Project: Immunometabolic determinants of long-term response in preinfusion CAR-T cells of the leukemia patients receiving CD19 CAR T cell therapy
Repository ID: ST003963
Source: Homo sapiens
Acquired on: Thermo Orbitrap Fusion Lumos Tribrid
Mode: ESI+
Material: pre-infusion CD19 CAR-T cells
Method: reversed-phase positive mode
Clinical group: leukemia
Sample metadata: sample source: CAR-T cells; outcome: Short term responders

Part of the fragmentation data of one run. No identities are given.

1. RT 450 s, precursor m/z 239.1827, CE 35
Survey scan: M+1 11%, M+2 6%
55.0541 = 6; 69.0697 = 4; 75.0259 = 65; 81.0697 = 5; 93.0365 = 100
95.0854 = 3; 115.0572 = 14; 116.0525 = 16; 119.0522 = 3; 129.0730 = 7
133.0678 = 4; 143.0887 = 4; 155.0887 = 3; 163.1480 = 4; 169.1042 = 4
211.1514 = 3; 239.1829 = 24

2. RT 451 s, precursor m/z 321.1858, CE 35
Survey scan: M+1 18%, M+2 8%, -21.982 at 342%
66.9243 = 3; 71.9956 = 3; 81.0696 = 4; 90.0981 = 3; 93.0362 = 3
95.0853 = 4; 110.8471 = 3; 112.8809 = 3; 144.8173 = 3; 281.0516 = 3
287.7850 = 4; 299.0617 = 5; 321.1860 = 100

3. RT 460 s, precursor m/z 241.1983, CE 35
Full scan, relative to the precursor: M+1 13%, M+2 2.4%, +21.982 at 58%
75.0260 = 74; 93.0365 = 100; 115.0572 = 9; 116.0525 = 5; 213.1669 = 7
241.1987 = 36

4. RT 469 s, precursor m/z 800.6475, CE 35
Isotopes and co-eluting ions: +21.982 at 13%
87.0899 = 3; 102.1089 = 6; 117.1279 = 3; 124.9996 = 3; 184.0734 = 42
189.0901 = 16; 612.6279 = 100

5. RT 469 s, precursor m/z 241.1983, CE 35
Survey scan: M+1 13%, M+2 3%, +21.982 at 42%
75.0259 = 62; 93.0365 = 100; 115.0572 = 7; 116.0525 = 19; 213.1671 = 7
241.1987 = 36

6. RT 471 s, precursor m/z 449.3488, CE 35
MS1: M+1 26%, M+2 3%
74.0962 = 100; 376.2598 = 6; 449.3491 = 15

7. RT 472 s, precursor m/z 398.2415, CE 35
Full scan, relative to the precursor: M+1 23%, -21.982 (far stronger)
398.2417 = 100

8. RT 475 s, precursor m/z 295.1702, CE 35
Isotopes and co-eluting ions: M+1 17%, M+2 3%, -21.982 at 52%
57.9584 = 2; 75.0260 = 4; 93.0364 = 4; 93.0697 = 2; 95.0854 = 4
107.0852 = 3; 109.1013 = 4; 119.0853 = 3; 121.1009 = 2; 123.0805 = 3
131.0656 = 2; 135.8840 = 2; 158.9639 = 2; 159.1167 = 2; 173.8582 = 2
203.7705 = 2; 217.0341 = 2; 270.0567 = 2; 277.2156 = 2; 295.1705 = 100

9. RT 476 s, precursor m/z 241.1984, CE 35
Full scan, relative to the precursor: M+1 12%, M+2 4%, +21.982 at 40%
75.0260 = 63; 93.0365 = 100; 115.0572 = 6; 116.0525 = 17; 213.1672 = 6
241.1987 = 44

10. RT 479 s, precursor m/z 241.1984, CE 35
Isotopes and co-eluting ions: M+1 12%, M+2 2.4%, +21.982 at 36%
75.0260 = 63; 93.0365 = 100; 115.0573 = 6; 116.0525 = 18; 213.1671 = 6
241.1987 = 33

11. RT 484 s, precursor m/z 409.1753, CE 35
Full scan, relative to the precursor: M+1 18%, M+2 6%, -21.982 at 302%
149.6102 = 1; 149.6193 = 2; 149.6284 = 2; 149.6370 = 1; 409.1757 = 100

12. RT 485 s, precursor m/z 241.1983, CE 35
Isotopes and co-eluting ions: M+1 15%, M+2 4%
59.0311 = 3; 75.0260 = 83; 93.0365 = 100; 115.0573 = 6; 116.0525 = 8
213.1670 = 5; 241.1987 = 32

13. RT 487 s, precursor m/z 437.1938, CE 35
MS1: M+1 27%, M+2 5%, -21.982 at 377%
303.1206 = 2; 437.1938 = 100

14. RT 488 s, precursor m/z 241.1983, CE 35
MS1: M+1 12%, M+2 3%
75.0259 = 61; 93.0365 = 100; 115.0572 = 4; 116.0525 = 18; 213.1670 = 4
241.1986 = 32

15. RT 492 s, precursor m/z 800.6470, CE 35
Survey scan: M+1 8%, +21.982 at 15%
86.0964 = 4; 87.0900 = 4; 102.1091 = 5; 124.9999 = 3; 184.0736 = 63
189.0904 = 23; 332.3383 = 3; 612.6281 = 100

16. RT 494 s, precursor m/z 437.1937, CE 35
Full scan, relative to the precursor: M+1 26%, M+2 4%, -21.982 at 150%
303.1206 = 4; 437.1938 = 100

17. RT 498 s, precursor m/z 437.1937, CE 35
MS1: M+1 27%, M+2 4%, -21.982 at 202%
303.1207 = 5; 437.1941 = 100

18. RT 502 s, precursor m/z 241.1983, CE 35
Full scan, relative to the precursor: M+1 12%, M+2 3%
75.0260 = 79; 76.0256 = 26; 76.0294 = 10; 93.0366 = 100; 94.0361 = 41
94.0399 = 17; 116.0526 = 6; 214.1698 = 5

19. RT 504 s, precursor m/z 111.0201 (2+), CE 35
55.0542 = 12; 57.9347 = 9; 69.0446 = 8; 69.0697 = 8; 72.9371 = 9
78.9988 = 11; 83.0603 = 20; 87.0041 = 20; 87.5055 = 13; 88.0042 = 100
88.5032 = 35; 90.9476 = 10; 97.0095 = 29; 98.9613 = 12; 99.5122 = 26
100.0111 = 8; 113.9637 = 44; 114.9641 = 12; 115.9641 = 86; 116.9619 = 12
116.9719 = 31; 133.9746 = 22

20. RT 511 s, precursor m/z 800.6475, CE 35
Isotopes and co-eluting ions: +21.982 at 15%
86.0964 = 4; 87.0900 = 4; 102.1090 = 7; 117.1279 = 3; 124.9998 = 7
184.0736 = 100; 189.0904 = 32; 371.3397 = 3; 612.6277 = 96

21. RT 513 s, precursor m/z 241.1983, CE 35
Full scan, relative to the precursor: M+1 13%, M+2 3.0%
75.0259 = 87; 93.0365 = 100; 115.0572 = 7; 116.0525 = 27; 213.1669 = 6
241.1985 = 48

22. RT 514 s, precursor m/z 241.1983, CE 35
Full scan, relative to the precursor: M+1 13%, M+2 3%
75.0260 = 75; 76.0255 = 31; 76.0293 = 13; 93.0365 = 100; 94.0361 = 40
94.0398 = 16; 115.0573 = 5; 116.0525 = 8; 117.0520 = 3; 214.1702 = 7

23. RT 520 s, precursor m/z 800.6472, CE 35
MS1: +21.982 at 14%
86.0964 = 5; 102.1091 = 6; 117.1280 = 5; 124.9999 = 6; 184.0737 = 100
189.0904 = 35; 371.3404 = 3; 612.6284 = 98

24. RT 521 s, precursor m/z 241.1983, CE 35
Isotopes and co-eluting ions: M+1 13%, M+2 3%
75.0260 = 63; 76.0255 = 25; 76.0293 = 10; 93.0366 = 100; 94.0361 = 38
94.0399 = 16; 115.0573 = 5; 116.0526 = 23; 117.0521 = 8; 117.0562 = 3
214.1700 = 7

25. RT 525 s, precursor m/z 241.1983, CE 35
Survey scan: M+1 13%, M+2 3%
59.0311 = 4; 75.0260 = 100; 76.0255 = 38; 76.0293 = 16; 93.0365 = 100
94.0361 = 36; 94.0398 = 15; 115.0573 = 8; 116.0525 = 9; 116.0607 = 3
214.1698 = 8

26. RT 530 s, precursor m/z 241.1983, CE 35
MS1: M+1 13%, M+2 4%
75.0260 = 100; 76.0256 = 37; 76.0293 = 16; 93.0366 = 98; 94.0361 = 39
94.0399 = 17; 115.0573 = 8; 116.0525 = 10; 116.0570 = 3; 116.0607 = 5
214.1697 = 11

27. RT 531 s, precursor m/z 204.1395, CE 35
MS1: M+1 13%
120.0808 = 1; 147.0683 = 1; 148.0757 = 1; 174.0913 = 5; 188.1072 = 20
189.1150 = 17; 204.1385 = 100

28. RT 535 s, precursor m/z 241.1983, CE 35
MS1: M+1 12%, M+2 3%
59.0310 = 3; 75.0260 = 100; 76.0255 = 34; 76.0293 = 17; 93.0365 = 79
94.0361 = 31; 94.0398 = 12; 115.0573 = 10; 116.0525 = 9; 116.0569 = 6
116.0607 = 5; 117.0521 = 4; 119.0521 = 4; 214.1696 = 12

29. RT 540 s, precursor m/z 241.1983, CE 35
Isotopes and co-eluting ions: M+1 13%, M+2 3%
75.0260 = 84; 93.0366 = 77; 115.0573 = 19; 116.0526 = 24; 119.0523 = 5
129.0731 = 4; 133.0680 = 3; 213.1672 = 19; 241.1987 = 100

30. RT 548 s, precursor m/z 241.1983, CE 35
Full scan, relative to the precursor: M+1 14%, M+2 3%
55.0542 = 2; 59.0311 = 3; 75.0261 = 64; 93.0366 = 38; 115.0574 = 25
116.0526 = 8; 119.0524 = 6; 129.0731 = 4; 133.0680 = 3; 213.1673 = 20
241.1989 = 100

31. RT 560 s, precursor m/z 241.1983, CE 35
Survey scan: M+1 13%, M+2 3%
55.0541 = 3; 59.0311 = 2; 69.0697 = 2; 75.0260 = 42; 77.0416 = 2
93.0365 = 61; 95.0854 = 2; 115.0572 = 37; 116.0525 = 14; 119.0522 = 3
129.0729 = 2; 133.0678 = 4; 213.1670 = 8; 241.1985 = 100

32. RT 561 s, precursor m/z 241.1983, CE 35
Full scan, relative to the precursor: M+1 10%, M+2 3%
57.0698 = 3; 69.0699 = 3; 70.0734 = 3; 75.0260 = 72; 76.0256 = 26
76.0294 = 14; 93.0366 = 100; 94.0361 = 34; 94.0399 = 17; 95.0856 = 3
107.0525 = 3; 115.0573 = 35; 116.0526 = 7; 116.0569 = 18; 116.0608 = 16
119.0523 = 5; 131.9738 = 3; 214.1699 = 9

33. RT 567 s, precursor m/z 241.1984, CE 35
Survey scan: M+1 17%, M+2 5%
59.0311 = 4; 75.0260 = 90; 81.0698 = 3; 93.0365 = 100; 115.0573 = 23
116.0526 = 11; 119.0524 = 4; 213.1670 = 13; 241.1986 = 71

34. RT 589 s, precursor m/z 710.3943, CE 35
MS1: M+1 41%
89.0395 = 60; 100.1006 = 68; 154.8228 = 68; 159.7972 = 63; 163.9217 = 73
208.9043 = 100; 277.1962 = 60; 293.9213 = 67; 326.7842 = 66; 341.3095 = 84
532.2131 = 85

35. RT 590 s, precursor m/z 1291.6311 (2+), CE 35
178.2771 = 3; 178.2868 = 21; 337.0243 = 16; 338.0279 = 4; 393.0872 = 13
394.0900 = 4; 469.1181 = 9; 525.1816 = 27; 526.1848 = 14; 581.2444 = 64
582.2476 = 42; 637.3072 = 100; 638.3107 = 74; 638.3703 = 3; 639.3087 = 4
654.3364 = 4; 1274.6077 = 5

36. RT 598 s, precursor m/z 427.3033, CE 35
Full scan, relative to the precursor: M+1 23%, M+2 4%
427.2348 = 1; 427.3033 = 100

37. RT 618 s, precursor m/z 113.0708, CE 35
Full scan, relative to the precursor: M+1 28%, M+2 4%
54.0338 = 21; 56.0494 = 5; 58.0651 = 4; 70.0650 = 7; 71.0603 = 3
83.0603 = 100; 84.0807 = 4; 85.0760 = 4; 86.0600 = 6; 95.0603 = 10
96.0807 = 4; 113.0709 = 20

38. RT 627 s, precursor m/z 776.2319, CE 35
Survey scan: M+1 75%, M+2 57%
91.0575 = 9; 149.0452 = 14; 167.0556 = 7; 184.0738 = 34; 223.0641 = 27
225.0434 = 24; 266.9997 = 5; 268.9772 = 5; 281.0515 = 23; 283.0310 = 8
285.0101 = 52; 297.0831 = 13; 299.0624 = 60; 324.9875 = 4; 341.0179 = 8
355.0704 = 100; 359.0288 = 40; 371.1017 = 66; 387.2896 = 5; 429.0891 = 40
445.1205 = 22; 503.1075 = 12

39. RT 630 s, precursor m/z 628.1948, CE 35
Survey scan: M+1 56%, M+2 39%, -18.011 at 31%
91.0573 = 21; 128.0066 = 5; 149.0445 = 9; 167.0551 = 7; 223.0640 = 52
225.0433 = 29; 266.9995 = 6; 268.9794 = 9; 281.0514 = 15; 285.0102 = 54
297.0830 = 8; 299.0623 = 30; 299.0787 = 5; 355.0706 = 100; 359.0287 = 20
371.1022 = 79; 429.0894 = 18; 445.1211 = 10; 446.4546 = 6; 540.5999 = 5

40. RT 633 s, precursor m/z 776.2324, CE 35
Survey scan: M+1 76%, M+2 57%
91.0572 = 11; 149.0449 = 14; 167.0553 = 9; 184.0734 = 52; 223.0638 = 29
225.0430 = 28; 266.9986 = 6; 268.9784 = 9; 281.0514 = 34; 283.0313 = 7
285.0098 = 68; 297.0828 = 11; 299.0621 = 71; 324.9865 = 6; 341.0180 = 12
355.0704 = 100; 359.0288 = 45; 371.1017 = 79; 415.0377 = 6; 429.0892 = 42
445.1206 = 26; 503.1087 = 15

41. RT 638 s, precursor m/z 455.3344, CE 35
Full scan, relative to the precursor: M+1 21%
149.6067 = 1; 149.6155 = 2; 149.6250 = 2; 149.6337 = 1; 455.3347 = 100

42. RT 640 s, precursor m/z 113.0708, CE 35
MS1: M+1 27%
54.0338 = 20; 56.0494 = 5; 58.0651 = 3; 68.0494 = 3; 70.0650 = 8
71.0602 = 3; 83.0603 = 100; 85.0759 = 3; 86.0600 = 6; 95.0603 = 8
96.0807 = 5; 113.0709 = 20

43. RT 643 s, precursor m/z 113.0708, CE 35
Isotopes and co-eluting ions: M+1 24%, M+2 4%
54.0338 = 16; 56.0494 = 4; 70.0650 = 4; 83.0603 = 100; 86.0600 = 6
95.0603 = 7; 96.0807 = 3; 113.0709 = 18

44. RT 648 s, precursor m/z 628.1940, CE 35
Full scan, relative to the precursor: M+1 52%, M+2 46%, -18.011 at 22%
91.0572 = 23; 149.0448 = 9; 167.0551 = 7; 223.0637 = 41; 223.2190 = 3
225.0431 = 27; 227.0219 = 4; 268.9783 = 6; 281.0514 = 12; 285.0099 = 53
297.0823 = 9; 299.0621 = 36; 312.3671 = 4; 341.0181 = 5; 355.0704 = 100
359.0291 = 16; 371.1016 = 75; 429.0893 = 17; 445.1213 = 12; 487.2904 = 3
564.0563 = 3

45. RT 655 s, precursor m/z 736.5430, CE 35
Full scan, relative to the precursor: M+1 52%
124.9048 = 8; 125.0003 = 8; 184.0750 = 100; 185.0780 = 12; 186.0792 = 11
218.0263 = 8; 309.2803 = 16; 318.0621 = 9; 441.2996 = 9; 555.9555 = 9
580.7094 = 10

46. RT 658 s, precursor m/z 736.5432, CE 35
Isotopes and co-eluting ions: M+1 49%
109.1020 = 10; 137.0711 = 8; 168.8451 = 8; 184.0752 = 100; 185.0783 = 21
186.0796 = 11; 309.2808 = 16; 393.7575 = 8; 394.9926 = 9; 446.3933 = 8
474.6798 = 8; 504.9389 = 9; 646.0020 = 8; 663.4558 = 13; 670.8569 = 9

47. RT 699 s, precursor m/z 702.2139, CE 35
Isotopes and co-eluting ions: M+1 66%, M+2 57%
91.0575 = 22; 149.0452 = 17; 167.0554 = 12; 184.0736 = 8; 223.0640 = 35
225.0432 = 37; 227.0226 = 4; 266.9991 = 4; 268.9785 = 7; 281.0513 = 25
283.0309 = 7; 285.0098 = 64; 297.0825 = 17; 299.0620 = 62; 324.9868 = 6
341.0177 = 12; 342.9971 = 5; 355.0701 = 100; 359.0286 = 46; 371.1012 = 79
429.0885 = 53; 445.1199 = 30

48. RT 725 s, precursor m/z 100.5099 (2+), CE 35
55.0178 = 5; 55.0417 = 4; 55.0542 = 6; 56.0494 = 12; 57.0447 = 11
58.0288 = 4; 58.0525 = 100; 59.0312 = 6; 59.0491 = 13; 59.0603 = 91
60.0443 = 66; 61.0103 = 4; 72.0443 = 10; 72.0681 = 93; 75.0259 = 5
77.0417 = 15; 79.0210 = 4; 82.0651 = 4; 83.0126 = 6; 83.0239 = 15
83.0604 = 4; 93.0366 = 5

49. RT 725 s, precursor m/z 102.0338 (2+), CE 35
56.0494 = 8; 56.9647 = 100; 58.0650 = 9; 58.5045 = 63; 59.0603 = 10
59.0728 = 3; 60.0443 = 10; 60.0636 = 4; 61.0071 = 5; 61.0283 = 7
61.0395 = 9; 67.5098 = 77; 70.0124 = 39; 76.5151 = 18; 79.0177 = 80
81.5204 = 3; 88.0230 = 15; 90.5258 = 10

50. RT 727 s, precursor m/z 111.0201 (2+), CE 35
70.0650 = 60; 72.9370 = 10; 83.0603 = 22; 87.0040 = 21; 87.5057 = 11
88.0042 = 51; 88.5031 = 73; 94.0651 = 13; 97.0095 = 100; 97.5083 = 19
99.5122 = 29; 100.0111 = 30; 106.0147 = 15; 108.5175 = 24; 113.9636 = 39
115.9640 = 93; 116.9619 = 46; 116.9719 = 43; 131.9742 = 14; 133.9747 = 38
134.9725 = 18; 178.2825 = 20

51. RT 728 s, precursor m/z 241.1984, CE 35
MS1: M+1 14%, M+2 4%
75.0259 = 81; 93.0365 = 100; 115.0572 = 14; 116.0526 = 5; 119.0521 = 4
129.0730 = 3; 213.1669 = 9; 241.1985 = 52

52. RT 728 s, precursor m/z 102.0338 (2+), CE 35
56.0494 = 38; 56.9647 = 96; 58.0651 = 26; 58.5045 = 64; 59.0603 = 16
60.0443 = 52; 60.0556 = 7; 60.0637 = 7; 61.0283 = 62; 61.0395 = 48
61.0476 = 18; 67.5098 = 87; 70.0125 = 50; 74.0600 = 25; 76.5150 = 16
79.0178 = 100; 84.0443 = 10; 84.0806 = 12; 85.0283 = 12; 88.0231 = 24
90.5258 = 7; 178.2838 = 10

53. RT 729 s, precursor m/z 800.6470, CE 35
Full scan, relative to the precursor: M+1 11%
87.0898 = 4; 102.1088 = 7; 117.1279 = 3; 184.0732 = 15; 189.0898 = 4
612.6279 = 100

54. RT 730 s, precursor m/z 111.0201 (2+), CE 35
57.9348 = 7; 70.0651 = 7; 72.9370 = 5; 78.9988 = 9; 79.4978 = 14
83.0604 = 20; 87.0041 = 13; 87.5057 = 10; 88.0043 = 100; 88.5032 = 70
90.9477 = 5; 93.0446 = 5; 97.0095 = 35; 98.9614 = 8; 99.5123 = 19
100.0112 = 11; 113.9637 = 16; 115.9641 = 80; 116.9620 = 35; 116.9719 = 31
133.9748 = 27; 134.9727 = 6

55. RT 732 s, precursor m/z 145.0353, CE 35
60.9864 = 7; 62.9290 = 36; 75.0260 = 8; 78.9969 = 17; 88.0756 = 4
93.0365 = 13; 97.0075 = 30; 99.0032 = 9; 99.0916 = 4; 103.9556 = 10
104.0086 = 5; 117.1022 = 5; 120.0237 = 3; 121.9662 = 56; 122.0193 = 100
145.0353 = 7

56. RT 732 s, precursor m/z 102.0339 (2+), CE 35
56.0495 = 21; 56.9647 = 100; 58.0651 = 13; 58.5046 = 54; 60.0443 = 33
61.0072 = 6; 61.0284 = 36; 61.0396 = 42; 61.0477 = 10; 67.5098 = 76
70.0125 = 47; 74.0600 = 11; 76.5152 = 20; 79.0178 = 86; 85.0284 = 5
88.0231 = 22; 90.5258 = 6; 149.6026 = 5; 149.6112 = 12; 149.6201 = 17
149.6292 = 12; 149.6373 = 6

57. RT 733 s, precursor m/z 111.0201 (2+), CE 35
67.5098 = 7; 70.0651 = 7; 72.9370 = 7; 76.5151 = 8; 78.9989 = 11
79.4978 = 11; 83.0603 = 23; 87.0041 = 13; 87.5056 = 15; 88.0042 = 100
88.5031 = 66; 90.9477 = 8; 97.0095 = 35; 98.9613 = 9; 99.5122 = 19
100.0111 = 11; 113.9637 = 35; 114.9641 = 8; 115.9640 = 97; 116.9619 = 32
116.9719 = 31; 133.9746 = 26

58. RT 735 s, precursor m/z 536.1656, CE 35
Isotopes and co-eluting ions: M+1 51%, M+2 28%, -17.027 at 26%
73.0466 = 10; 91.0571 = 6; 149.0448 = 20; 167.0552 = 15; 221.0845 = 5
223.0638 = 5; 225.0431 = 5; 239.0949 = 6; 281.0514 = 32; 283.0302 = 6
299.0622 = 100; 344.9770 = 19; 359.0288 = 9; 415.0376 = 18; 503.1085 = 25
519.1400 = 8; 536.1671 = 5

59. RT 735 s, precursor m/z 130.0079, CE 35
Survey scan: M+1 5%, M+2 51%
71.9402 = 3; 72.9371 = 18; 74.9976 = 7; 77.9987 = 27; 78.9970 = 8
84.0444 = 14; 86.0063 = 4; 87.0041 = 100; 90.9477 = 16; 96.0093 = 5
97.0076 = 17; 99.9480 = 4; 108.9583 = 4; 111.9684 = 6; 112.9668 = 14
113.9637 = 100; 120.0236 = 4

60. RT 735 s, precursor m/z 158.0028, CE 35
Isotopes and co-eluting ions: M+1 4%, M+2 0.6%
60.9863 = 5; 78.9969 = 31; 97.0074 = 100; 106.9918 = 53; 120.0235 = 10
125.0024 = 76; 130.0079 = 6; 148.0186 = 6
